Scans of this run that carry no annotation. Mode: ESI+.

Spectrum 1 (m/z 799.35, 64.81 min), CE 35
406.17:95 648.23:31 713.41:32 736.78:35 745.41:56 752.44:34 753.92:39 769.55:100 771.39:32 773.64:39 783.70:49 785.11:57 786.34:38 788.96:49

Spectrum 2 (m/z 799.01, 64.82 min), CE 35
405.96:40 745.54:34 763.49:33 768.97:36 770.68:43 771.42:36 777.09:31 779.32:42 781.58:62 785.28:100 788.20:35

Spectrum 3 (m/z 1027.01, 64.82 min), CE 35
810.48:48 811.70:23 923.45:42 924.69:21 945.95:32 951.91:21 960.62:67 970.96:19 982.82:24 985.25:18 989.87:21 992.69:31 994.42:28 1001.32:44 1002.36:39 1006.50:43 1008.71:100 1011.42:34

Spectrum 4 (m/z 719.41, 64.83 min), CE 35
405.78:7 550.39:6 692.03:8 692.87:6 694.63:8 698.31:5 703.98:7 704.79:7 705.63:15 707.38:100 708.47:16 709.29:63 710.08:8

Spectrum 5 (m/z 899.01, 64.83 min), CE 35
778.88:42 788.57:45 805.67:44 810.60:100 811.65:45 835.28:44 861.93:41 870.39:36 875.04:58 881.92:42 882.94:70 884.32:57

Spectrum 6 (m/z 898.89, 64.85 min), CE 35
405.96:23 810.47:100 811.58:44 830.55:23 834.44:24 835.41:26 843.19:27 848.77:24 861.81:35 862.77:22 864.53:45 874.53:31 878.77:22 881.30:49 882.73:30

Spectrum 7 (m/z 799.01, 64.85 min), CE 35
713.49:42 745.58:51 769.14:48 770.58:43 771.26:64 775.18:36 779.17:86 779.92:50 781.53:100 783.48:38 785.07:80 788.25:42

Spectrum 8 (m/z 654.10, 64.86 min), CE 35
406.01:40 526.63:17 550.47:46 616.02:15 633.95:49 634.73:29 635.76:41 636.87:49 638.56:38 642.57:18 643.44:29 644.20:100 645.45:22

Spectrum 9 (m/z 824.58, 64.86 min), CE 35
405.84:32 713.48:45 733.27:35 770.88:27 778.20:55 779.13:83 780.15:27 795.04:40 799.74:33 803.80:33 805.08:62 809.83:66 810.55:100 811.74:79 813.45:27 814.40:41

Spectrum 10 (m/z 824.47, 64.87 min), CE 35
405.96:18 759.63:19 777.64:19 784.91:16 795.45:32 797.62:21 799.32:20 800.14:38 805.44:24 808.51:21 810.47:100 811.61:77 812.47:34 814.18:31

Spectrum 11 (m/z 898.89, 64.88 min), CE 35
802.12:22 810.64:44 811.62:19 848.84:19 864.95:43 874.94:33 878.80:28 881.12:29 882.91:100

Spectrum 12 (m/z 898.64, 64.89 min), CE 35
770.32:24 810.52:100 811.50:36 834.85:44 836.30:24 848.38:28 862.24:24 863.40:26 864.89:56 870.59:25 874.64:48 881.12:43 881.93:26 883.46:29 884.23:26 889.00:30

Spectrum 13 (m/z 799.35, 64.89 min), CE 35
405.90:31 713.63:30 739.33:28 745.64:48 757.12:37 763.86:35 766.61:47 769.02:61 770.94:36 779.48:61 780.53:30 781.44:100 783.78:31 784.79:29 785.50:56 788.23:35

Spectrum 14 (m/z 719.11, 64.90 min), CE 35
406.00:10 550.54:5 691.22:4 691.93:5 694.04:9 696.34:8 704.25:9 705.40:21 706.46:18 707.41:100 708.22:13 709.30:79

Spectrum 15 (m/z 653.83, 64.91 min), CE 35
405.91:29 522.30:35 550.45:47 598.96:27 626.05:37 632.31:23 634.06:82 635.67:67 636.60:43 638.41:100 642.55:24 643.68:98

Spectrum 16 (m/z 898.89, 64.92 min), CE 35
405.96:22 768.84:24 810.58:100 811.55:41 830.87:25 859.49:21 862.31:26 864.43:34 865.08:29 869.24:49 874.54:23 881.28:65 882.91:98

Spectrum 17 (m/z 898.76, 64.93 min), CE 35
810.60:100 811.66:42 831.02:31 835.41:44 842.94:25 861.90:39 864.77:44 869.38:28 874.49:70 879.12:42 881.45:76 883.01:88

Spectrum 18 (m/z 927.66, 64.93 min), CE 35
790.19:31 805.47:33 808.11:25 810.44:45 811.37:32 818.86:94 839.70:68 844.95:48 847.68:27 880.14:100 880.85:44 882.72:34 890.22:31 892.66:30 902.94:44 903.90:38 906.89:28 908.99:48

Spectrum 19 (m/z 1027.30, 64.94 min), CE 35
810.59:25 811.72:20 835.34:47 954.28:20 955.91:26 960.87:26 962.57:40 963.37:23 968.17:27 971.33:31 978.45:21 994.77:59 1000.38:28 1000.99:25 1001.64:61 1006.54:26 1008.74:100 1013.23:38

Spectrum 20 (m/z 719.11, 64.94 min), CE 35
405.70:11 526.47:10 682.24:13 685.79:10 694.36:8 695.02:12 700.40:13 703.18:19 705.30:18 706.35:28 707.33:100 708.10:10 709.26:81

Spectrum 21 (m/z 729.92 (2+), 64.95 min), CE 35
473.43:57 599.58:7 664.32:16 706.54:6 711.76:12 714.39:6 718.82:7 769.39:7 786.49:13 809.04:7 811.48:6 813.62:6 833.52:6 842.48:6 867.57:7 887.42:8 968.48:21 986.54:100

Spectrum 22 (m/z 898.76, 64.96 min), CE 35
405.92:28 806.48:27 810.59:100 811.56:40 835.44:25 843.51:28 861.65:44 864.58:59 868.90:23 874.68:65 881.06:47 883.61:24 885.32:24

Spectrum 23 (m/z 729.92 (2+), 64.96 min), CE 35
473.35:73 572.35:7 592.38:5 655.51:10 664.38:19 711.76:7 867.54:8 887.33:8 968.51:42 969.50:6 986.40:100 987.45:7

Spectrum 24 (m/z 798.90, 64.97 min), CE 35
405.83:32 739.02:58 765.85:32 769.09:60 771.16:33 774.64:40 778.76:54 781.55:73 783.36:34 784.87:74 785.57:100 788.13:47

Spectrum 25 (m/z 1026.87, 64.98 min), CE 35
810.63:38 835.21:22 891.60:16 923.46:46 928.09:15 938.68:18 945.57:16 960.41:46 982.05:17 987.32:18 994.21:20 1001.25:17 1001.94:54 1006.31:56 1007.15:17 1008.97:100 1011.91:24 1013.86:16

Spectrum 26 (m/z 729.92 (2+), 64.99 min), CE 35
473.31:54 592.34:6 664.40:14 708.70:6 711.83:16 717.90:9 719.91:5 720.96:8 753.33:11 778.84:6 793.77:6 797.26:9 840.09:5 867.63:7 887.24:10 898.07:6 968.58:38 986.39:100

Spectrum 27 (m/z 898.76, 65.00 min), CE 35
738.99:31 810.54:100 811.54:45 830.72:42 835.21:41 857.27:39 861.70:43 863.32:29 864.83:72 865.86:28 874.64:65 879.82:28 881.08:79 884.60:33

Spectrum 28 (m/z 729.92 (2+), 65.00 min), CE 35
473.38:65 572.45:6 592.28:4 655.32:6 664.28:20 867.67:5 887.36:10 968.50:29 969.49:5 986.45:100 987.60:9

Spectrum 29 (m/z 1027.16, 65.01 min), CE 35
810.45:78 835.31:48 923.56:53 945.58:48 951.87:40 961.10:69 961.82:42 962.76:74 971.39:55 982.16:43 985.35:49 992.07:91 1001.28:62 1002.28:83 1003.33:49 1006.37:100 1008.73:80 1011.66:40

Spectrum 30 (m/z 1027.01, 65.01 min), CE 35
810.49:58 811.48:25 835.44:25 923.58:31 927.59:28 956.40:40 960.53:82 962.62:31 971.31:43 984.12:28 989.64:36 992.71:58 1001.37:69 1006.42:81 1007.21:25 1008.92:100 1011.54:40

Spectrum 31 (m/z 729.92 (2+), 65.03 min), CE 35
473.45:71 572.47:8 655.44:7 664.29:30 711.83:10 719.20:9 720.29:14 759.67:5 773.25:6 786.93:5 800.15:4 804.92:7 814.20:5 887.50:14 968.54:37 986.45:100

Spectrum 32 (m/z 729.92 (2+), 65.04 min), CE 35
473.27:72 572.35:6 592.33:9 655.27:7 664.30:15 867.51:9 887.43:13 968.50:29 969.46:5 986.39:100 987.46:15

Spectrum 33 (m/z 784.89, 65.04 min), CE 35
405.78:33 550.54:34 713.66:28 739.68:29 744.12:26 755.12:54 763.99:31 767.06:56 770.81:34 773.81:100 774.88:50

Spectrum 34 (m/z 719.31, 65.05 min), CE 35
405.92:12 550.51:8 665.14:6 675.76:9 692.35:8 693.99:7 695.88:13 696.58:10 704.64:9 705.25:38 706.19:12 707.16:61 707.77:48 709.33:100 710.32:9

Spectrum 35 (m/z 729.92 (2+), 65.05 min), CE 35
473.34:100 474.50:24 655.65:18 664.71:40 665.53:6 667.03:9 712.27:7 714.89:7 806.31:7 830.30:7 831.40:8 852.33:7 867.52:8 888.44:8 968.53:23 969.52:27 986.39:92 987.45:89

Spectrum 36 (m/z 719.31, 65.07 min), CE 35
405.93:10 489.82:9 550.51:11 643.41:11 683.92:18 692.23:15 696.04:9 703.73:14 704.72:10 706.06:10 707.21:80 707.84:12 709.13:100 710.07:19

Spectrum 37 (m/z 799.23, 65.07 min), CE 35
405.85:52 734.49:32 739.12:29 745.57:33 760.15:30 767.15:34 768.69:34 769.38:30 771.29:41 779.04:69 780.03:74 781.36:47 783.61:96 784.98:100

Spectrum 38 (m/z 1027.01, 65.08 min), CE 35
810.49:57 811.51:53 867.42:30 923.16:36 942.12:35 945.48:38 960.47:54 962.94:40 971.48:50 989.53:30 997.81:33 1000.57:35 1001.52:90 1002.75:52 1006.17:100 1008.85:95 1012.12:30 1013.37:34

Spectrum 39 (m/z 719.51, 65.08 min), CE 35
406.09:10 675.87:6 685.74:6 691.46:6 692.97:10 694.31:12 696.28:7 697.86:7 701.45:6 704.06:7 705.28:30 706.19:12 707.35:100 708.68:26 709.29:90 710.06:13

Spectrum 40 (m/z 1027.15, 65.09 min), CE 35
810.53:43 811.54:27 923.76:25 960.46:65 971.38:42 982.19:22 1001.51:54 1002.52:39 1003.79:27 1006.55:50 1008.22:22 1008.97:100 1011.08:30

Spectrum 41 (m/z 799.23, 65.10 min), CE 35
406.04:78 713.49:60 734.46:53 739.28:71 765.28:50 769.25:87 770.24:50 778.27:64 779.17:95 781.56:85 783.69:86 784.89:100 788.14:87 789.28:62

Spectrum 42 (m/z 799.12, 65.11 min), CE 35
667.25:37 713.54:51 739.42:36 745.56:37 769.13:55 771.72:45 773.70:39 778.06:53 779.15:66 781.88:34 785.08:100 786.39:40 787.95:64

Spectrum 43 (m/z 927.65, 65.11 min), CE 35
667.91:30 778.25:27 810.69:74 811.77:25 818.69:45 839.70:36 874.74:22 880.42:100 881.49:33 882.63:38 883.36:28 897.44:32 902.82:58 907.72:24 908.83:72 910.93:31 914.40:47 915.15:30

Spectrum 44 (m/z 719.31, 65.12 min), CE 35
406.05:10 550.43:6 658.48:5 673.60:5 686.15:6 694.05:6 696.76:6 703.44:5 704.50:18 705.41:18 706.52:18 707.55:100 709.27:90 710.45:6

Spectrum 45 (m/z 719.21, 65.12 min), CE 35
406.10:13 658.53:6 668.83:10 682.09:8 683.58:5 693.12:10 694.52:15 696.26:10 704.29:9 705.50:26 706.42:9 707.41:100 708.23:16 709.24:52 710.23:8

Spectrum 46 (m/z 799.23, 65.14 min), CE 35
701.52:65 713.59:60 734.53:83 739.41:63 752.85:62 759.80:61 778.97:79 781.55:77 784.89:100 785.56:67 786.99:72 788.56:75

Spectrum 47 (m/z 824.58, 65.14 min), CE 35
405.95:22 667.32:25 759.98:26 795.29:32 797.52:22 802.13:26 805.10:20 810.66:100 811.64:69 812.35:44 814.43:29

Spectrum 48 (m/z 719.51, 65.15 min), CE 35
405.98:6 550.48:5 652.65:5 657.59:6 694.55:14 696.80:9 705.08:16 705.68:17 706.87:18 707.50:100 708.55:6 709.27:78

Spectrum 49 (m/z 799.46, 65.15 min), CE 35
406.03:40 643.87:38 667.63:41 768.90:53 771.20:73 778.24:39 779.16:62 780.51:47 781.37:100 784.33:36 785.35:83 786.75:57 788.22:74 789.95:44

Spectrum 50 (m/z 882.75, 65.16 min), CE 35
667.46:18 810.51:100 811.61:65 829.84:17 843.64:18 846.16:26 853.82:17 854.67:30 859.48:60 865.45:22 868.49:16 869.59:32 870.62:15

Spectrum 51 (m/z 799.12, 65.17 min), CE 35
668.82:30 701.64:28 759.85:58 765.44:39 769.08:72 779.37:100 785.17:43 788.00:40

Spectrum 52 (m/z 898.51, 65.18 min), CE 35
405.86:33 739.13:34 810.56:88 811.60:65 815.57:37 835.01:51 835.72:44 860.61:38 864.81:37 875.08:46 881.08:100 882.72:83

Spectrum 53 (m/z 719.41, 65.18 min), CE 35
406.01:13 550.55:5 668.10:4 673.58:5 684.00:11 692.03:5 693.98:7 694.83:7 696.13:7 701.57:4 703.45:7 704.34:8 705.27:25 706.11:5 707.41:100 709.27:78

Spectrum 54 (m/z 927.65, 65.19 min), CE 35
777.73:25 810.56:57 818.65:53 839.02:37 860.18:47 880.24:84 881.24:41 881.98:34 882.98:42 890.71:37 895.74:32 897.58:34 902.96:100 906.32:33 907.18:27 908.91:74 913.85:45 914.73:41

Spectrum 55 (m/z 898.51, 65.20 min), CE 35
769.74:20 794.42:17 810.45:100 811.55:39 834.72:27 835.60:21 843.25:27 862.82:22 864.64:69 881.13:66 882.94:31 888.26:19

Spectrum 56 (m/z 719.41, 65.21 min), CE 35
405.87:12 550.62:7 658.96:8 681.60:6 692.61:7 694.24:6 694.91:6 696.20:7 698.64:7 704.67:7 705.54:15 706.70:24 707.48:100 709.30:69 710.32:8

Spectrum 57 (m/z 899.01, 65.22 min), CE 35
779.05:25 809.67:26 810.62:58 811.56:62 830.94:31 834.91:26 859.31:42 864.58:61 869.41:34 874.86:46 880.76:100 882.99:56

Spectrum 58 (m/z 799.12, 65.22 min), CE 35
405.95:48 701.60:44 713.53:43 739.17:40 745.57:55 768.99:86 770.16:49 771.43:59 778.21:63 779.13:75 782.62:61 783.64:53 785.14:100 788.03:52

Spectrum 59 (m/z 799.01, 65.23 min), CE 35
405.86:41 739.16:38 745.54:51 760.22:62 761.78:49 766.96:62 778.87:75 781.15:97 783.78:51 785.04:100

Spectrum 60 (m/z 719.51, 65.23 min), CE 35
406.05:14 522.28:6 550.56:5 684.79:5 691.91:6 692.83:9 694.90:7 696.21:6 702.43:7 704.18:5 705.46:19 706.60:21 707.51:100 708.78:6 709.39:84

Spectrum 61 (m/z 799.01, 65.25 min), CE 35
405.76:46 713.71:41 739.30:52 781.71:100 785.51:47 787.11:77

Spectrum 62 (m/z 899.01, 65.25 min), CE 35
810.66:100 811.74:28 830.53:35 837.71:28 848.53:31 858.19:33 867.26:27 868.92:24 869.75:30 874.41:40 878.44:33 881.58:41 882.99:86 887.64:46

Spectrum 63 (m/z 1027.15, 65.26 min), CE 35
805.29:31 810.54:82 835.51:39 923.62:34 945.89:62 952.20:55 960.19:61 960.92:35 962.55:52 971.43:36 981.69:33 994.32:38 1000.98:67 1001.68:65 1002.54:56 1006.20:52 1008.85:100 1011.73:54

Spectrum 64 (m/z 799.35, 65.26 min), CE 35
406.04:68 745.83:100 768.96:92 779.49:97 784.74:97 788.43:68

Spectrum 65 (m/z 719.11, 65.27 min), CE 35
406.29:8 669.35:9 683.69:6 685.85:13 696.81:7 702.48:8 704.30:9 705.40:22 706.13:12 707.44:100 709.21:76 709.92:17

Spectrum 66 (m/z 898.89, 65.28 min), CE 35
809.84:51 810.64:100 811.57:53 861.97:49 864.33:73 866.62:49 869.62:56 874.78:48 878.84:32 881.30:55 882.90:83

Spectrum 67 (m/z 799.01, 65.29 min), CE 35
406.09:49 761.93:49 767.07:41 768.86:51 779.01:100 780.21:57 781.28:80 784.14:49 785.37:50 786.72:43

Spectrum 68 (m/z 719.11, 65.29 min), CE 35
675.62:6 690.89:11 694.69:17 702.05:16 703.18:12 705.36:31 707.18:100 707.79:40 708.49:10 709.30:64 710.05:11

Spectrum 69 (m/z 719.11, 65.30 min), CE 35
405.80:8 550.35:7 643.78:9 648.08:8 675.88:7 691.71:15 694.60:7 704.00:9 705.10:11 705.83:17 707.31:100 708.10:22 709.28:98

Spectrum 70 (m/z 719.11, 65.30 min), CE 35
405.95:9 550.39:7 661.38:7 675.55:6 683.77:7 691.51:11 693.05:10 696.91:8 704.36:13 705.33:17 706.32:20 707.42:96 708.61:7 709.27:100 710.00:8

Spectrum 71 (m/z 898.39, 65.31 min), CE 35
803.19:28 809.83:36 810.60:100 811.50:27 818.63:35 830.40:49 835.48:39 860.27:35 863.76:33 864.68:37 874.77:58 878.70:49 880.90:65 883.05:78

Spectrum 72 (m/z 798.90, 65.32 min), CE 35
405.91:27 680.00:27 695.53:33 713.66:28 770.17:25 771.24:43 778.02:40 781.29:81 784.48:100 787.60:24

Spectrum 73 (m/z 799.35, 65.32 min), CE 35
406.12:49 765.52:31 768.91:49 778.81:78 779.66:35 781.79:33 783.75:60 785.24:100

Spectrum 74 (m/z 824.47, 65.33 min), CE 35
795.04:31 799.29:31 799.94:26 805.34:23 808.84:31 810.54:100 811.77:74 812.60:29

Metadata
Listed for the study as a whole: food metagenome, blank sample
Acquired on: LTQ-FT (Thermo Fisher Scientific)
Sample: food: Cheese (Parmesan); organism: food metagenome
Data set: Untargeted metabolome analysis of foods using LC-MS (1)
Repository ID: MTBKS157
